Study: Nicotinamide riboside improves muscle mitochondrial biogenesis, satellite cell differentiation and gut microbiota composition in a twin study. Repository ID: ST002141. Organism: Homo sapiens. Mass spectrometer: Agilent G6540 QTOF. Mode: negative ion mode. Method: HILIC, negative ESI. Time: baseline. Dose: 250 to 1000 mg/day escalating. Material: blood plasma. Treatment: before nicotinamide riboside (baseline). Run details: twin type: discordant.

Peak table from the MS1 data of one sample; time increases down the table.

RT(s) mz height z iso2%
652 252.988 1.2e3 - -
652 935.009 1.1e3 - -
653 756.997 1.2e3 - -
653 422.997 1.7e3 - -
653 286.991 1.4e3 - -
653 868.993 1.1e3 - -
654 412.988 1.7e3 - -
654 274.989 1.6e3 - -
654 200.998 1.1e3 - -
654 380.993 1.5e3 - -
654 871.000 1.3e3 - -
654 700.993 1.2e3 - -
655 783.003 1.5e3 - -
655 288.999 1.2e3 - -
656 378.996 1.7e3 - -
656 957.009 1.5e3 - -
656 552.998 1.8e3 - -
656 246.999 1.3e3 - -
657 246.983 1.7e3 - -
657 662.997 1.7e3 - -
657 282.995 1.2e3 - -
657 1013.006 1.1e3 - -
657 929.009 1.2e3 - -
658 965.004 1.4e3 - -
658 328.994 1.3e3 - -
659 250.995 1.7e3 - -
659 945.002 1.2e3 - -
659 290.990 1.7e3 - -
659 176.998 1.2e3 - -
660 291.006 1.4e3 - -
660 1139.008 1.3e3 - -
660 899.010 1.1e3 - -
660 330.984 1.8e3 - -
660 462.995 1.6e3 - -
662 786.997 1.4e3 - -
662 247.000 1.3e3 - -
662 968.997 1.2e3 - -
662 923.000 1.3e3 - -
662 1007.009 1.2e3 - -
662 1171.012 1.1e3 - -
663 783.003 1.7e3 - -
663 793.000 1.7e3 - -
663 248.998 1.1e3 - -
663 973.007 1.1e3 - -
664 398.991 1.6e3 - -
664 1075.006 1.3e3 - -
664 951.003 1.5e3 - -
664 254.991 1.3e3 - -
664 1065.009 1.2e3 - -
665 212.996 1.6e3 - -
665 910.999 1.4e3 - -
665 1073.009 1.3e3 - -
666 785.001 1.8e3 - -
666 944.999 1.8e3 - -
666 867.002 1.7e3 - -
666 855.002 1.4e3 - -
666 279.006 1.1e3 - -
667 994.991 1.5e3 - -
667 304.996 1.8e3 - -
667 248.993 1.3e3 - -
667 190.995 1.3e3 - -
668 288.994 1.7e3 - -
668 1077.008 1.2e3 - -
668 476.993 1.7e3 - -
668 240.990 1.7e3 - -
668 875.004 1.6e3 - -
668 1135.010 1.1e3 - -
668 1157.007 1.1e3 - -
670 628.995 1.8e3 - -
670 1109.006 1.4e3 - -
670 248.998 1.3e3 - -
670 1185.012 1.1e3 - -
670 1081.008 1.1e3 - -
670 254.989 1.8e3 - -
670 284.993 1.7e3 - -
670 222.999 1.5e3 - -
671 1209.018 1.2e3 - -
671 1103.008 1.1e3 - -
671 236.996 1.1e3 - -
671 1089.005 1.3e3 - -
671 270.982 1.1e3 - -
671 1139.005 1.1e3 - -
672 991.004 1.3e3 - -
672 1015.007 1.3e3 - -
672 1149.009 1.1e3 - -
673 931.003 1.5e3 - -
673 1029.007 1.3e3 - -
673 1161.010 1.1e3 - -
673 212.994 1.3e3 - -
673 1067.006 1.1e3 - -
674 885.002 1.5e3 - -
674 272.994 1.5e3 - -
674 1085.007 1.1e3 - -
675 997.005 1.4e3 - -
675 248.993 1.3e3 - -
675 168.990 1.6e3 - -
676 1097.008 1.4e3 - -
676 1003.005 1.4e3 - -
677 937.000 1.3e3 - -
677 210.999 1.1e3 - -
678 785.000 1.8e3 - -
678 963.005 1.6e3 - -
678 1107.009 1.3e3 - -
678 1023.006 1.2e3 - -
678 1009.006 1.4e3 - -
678 999.007 1.3e3 - -
678 1123.011 1.2e3 - -
678 1099.008 1.2e3 - -
678 255.233 1.2e3 - -
679 310.992 1.6e3 - -
679 92.007 1.4e3 - -
679 895.000 1.6e3 - -
680 1013.007 1.4e3 - -
680 1133.009 1.1e3 - -
681 290.988 1.8e3 - -
681 851.002 1.8e3 - -
681 254.991 1.3e3 - -
681 283.265 1.3e3 - -
681 1047.005 1.2e3 - -
681 1273.009 1.1e3 - -
681 212.995 1.3e3 - -
681 248.998 1.1e3 - -
682 839.002 1.7e3 - -
682 919.003 1.5e3 - -
682 875.011 1.5e3 - -
683 884.997 1.6e3 - -
683 995.000 1.5e3 - -
683 1199.011 1.1e3 - -
684 208.986 1.5e3 - -
684 971.006 1.4e3 - -
684 1029.005 1.1e3 - -
684 1065.008 1.6e3 - -
684 272.996 1.6e3 - -
684 1063.008 1.3e3 - -
684 1137.007 1.1e3 - -
684 204.991 1.1e3 - -
685 996.995 1.3e3 - -
686 992.993 1.5e3 - -
687 260.992 1.2e3 - -
687 310.992 1.7e3 - -
687 224.996 1.5e3 - -
688 979.005 1.5e3 - -
688 1044.999 1.1e3 - -
689 933.005 1.7e3 - -
689 212.995 1.5e3 - -
689 1071.007 1.3e3 - -
689 991.006 1.4e3 - -
689 234.984 1.2e3 - -
690 953.005 1.4e3 - -
690 252.991 1.4e3 - -
690 1211.010 1.1e3 - -
692 328.992 1.7e3 - -
692 286.987 1.7e3 - -
692 1153.004 1.1e3 - -
692 364.987 1.6e3 - -
692 940.991 1.1e3 - -
693 252.987 1.6e3 - -
693 965.007 1.5e3 - -
693 234.988 1.4e3 - -
693 246.983 1.8e3 - -
693 921.005 1.8e3 - -
693 283.001 1.5e3 - -
693 1075.009 1.1e3 - -
695 1143.007 1.1e3 - -
695 266.990 1.5e3 - -
695 1139.009 1.1e3 - -
696 923.005 1.8e3 - -
696 1053.006 1.3e3 - -
697 248.997 1.7e3 - -
697 865.003 1.6e3 - -
697 260.994 1.3e3 - -
697 209.004 1.1e3 - -
698 220.986 1.2e3 - -
698 298.994 1.8e3 - -
698 1075.002 1.2e3 - -
699 272.992 1.5e3 - -
699 222.999 1.3e3 - -
700 281.003 1.7e3 - -
700 1069.006 1.2e3 - -
700 1087.004 1.1e3 - -
700 1167.011 1.1e3 - -
700 1165.010 1.1e3 - -
701 987.004 1.4e3 - -
701 1097.005 1.3e3 - -
701 1059.006 1.3e3 - -
701 210.998 1.2e3 - -
702 291.006 1.7e3 - -
703 248.993 1.4e3 - -
703 252.990 1.7e3 - -
704 1034.999 1.8e3 - -
704 1009.008 1.4e3 - -
704 212.991 1.2e3 - -
704 1131.008 1.1e3 - -
704 1121.009 1.1e3 - -
705 1179.011 1.1e3 - -
706 1091.006 1.2e3 - -
707 270.989 1.4e3 - -
707 224.993 1.1e3 - -
708 212.995 1.3e3 - -
708 1117.008 1.2e3 - -
